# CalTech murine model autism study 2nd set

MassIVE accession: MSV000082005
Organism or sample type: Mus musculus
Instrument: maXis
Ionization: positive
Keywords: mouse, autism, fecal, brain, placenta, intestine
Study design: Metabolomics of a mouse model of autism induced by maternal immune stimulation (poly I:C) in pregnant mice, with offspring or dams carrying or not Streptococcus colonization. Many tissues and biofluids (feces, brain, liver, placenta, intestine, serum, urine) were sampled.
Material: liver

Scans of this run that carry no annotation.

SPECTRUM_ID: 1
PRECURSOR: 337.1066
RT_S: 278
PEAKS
	[337.104]=100
	[273.105]=11
	[317.062]=11
	[81.074]=10
	[318.141]=10
	[136.936]=9
	[97.025]=8
	[210.007]=8
	[285.045]=8
	[97.064]=8

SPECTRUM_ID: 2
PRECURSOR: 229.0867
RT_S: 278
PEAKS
	[229.086]=100
	[175.034]=11
	[225.074]=10
	[149.999]=9
	[130.079]=9
	[186.989]=9
	[209.054]=8
	[84.081]=7
	[173.102]=6
	[203.094]=6

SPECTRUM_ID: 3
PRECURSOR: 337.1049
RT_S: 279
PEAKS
	[337.109]=100
	[317.211]=35
	[299.197]=30
	[93.069]=19
	[119.087]=18
	[184.072]=17
	[148.078]=17
	[159.125]=16
	[309.188]=15
	[172.907]=14

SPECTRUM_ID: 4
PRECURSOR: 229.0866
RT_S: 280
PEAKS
	[229.086]=100
	[175.043]=17
	[105.030]=11
	[157.091]=11
	[224.838]=10
	[172.055]=9
	[213.056]=9
	[215.939]=8
	[141.127]=8
	[179.038]=8

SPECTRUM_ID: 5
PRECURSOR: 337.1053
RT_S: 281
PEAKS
	[337.106]=100
	[317.214]=15
	[253.200]=13
	[299.196]=12
	[141.093]=11
	[149.014]=10
	[335.232]=10
	[249.115]=9
	[175.154]=8
	[184.081]=8

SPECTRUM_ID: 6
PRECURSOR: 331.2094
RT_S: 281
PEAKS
	[331.208]=100
	[149.061]=21
	[329.128]=19
	[329.194]=14
	[297.189]=8
	[315.195]=8
	[184.096]=8
	[301.107]=7
	[186.103]=7
	[257.105]=7

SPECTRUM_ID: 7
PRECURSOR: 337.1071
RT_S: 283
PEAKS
	[337.106]=100
	[145.058]=16
	[267.089]=11
	[317.059]=9
	[334.205]=8
	[160.022]=8
	[335.221]=8
	[81.073]=7
	[118.069]=7
	[179.040]=7

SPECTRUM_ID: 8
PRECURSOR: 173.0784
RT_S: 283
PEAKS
	[173.080]=100
	[132.007]=15
	[150.014]=12
	[162.068]=10
	[118.987]=10
	[83.023]=8
	[88.012]=8
	[113.962]=8
	[130.040]=6
	[156.089]=6

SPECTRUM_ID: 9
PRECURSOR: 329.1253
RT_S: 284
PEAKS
	[329.129]=100
	[184.088]=36
	[258.088]=34
	[287.122]=34
	[283.084]=23
	[327.161]=22
	[237.154]=18
	[310.234]=17
	[186.102]=15
	[224.934]=14

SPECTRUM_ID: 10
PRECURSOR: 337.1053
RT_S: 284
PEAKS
	[337.104]=100
	[194.089]=17
	[304.049]=12
	[189.042]=12
	[229.025]=10
	[320.209]=10
	[98.058]=10
	[172.045]=10
	[231.058]=10
	[273.085]=10

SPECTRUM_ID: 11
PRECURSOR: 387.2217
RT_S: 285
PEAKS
	[387.222]=100
	[145.104]=23
	[93.070]=19
	[135.040]=17
	[143.018]=17
	[165.092]=17
	[166.047]=15
	[211.180]=14
	[97.069]=13
	[221.030]=13

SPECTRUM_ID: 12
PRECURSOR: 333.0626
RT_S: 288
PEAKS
	[333.060]=100
	[331.213]=34
	[235.021]=18
	[297.187]=15
	[174.060]=14
	[308.103]=12
	[190.089]=11
	[233.134]=11
	[313.180]=10
	[149.058]=9
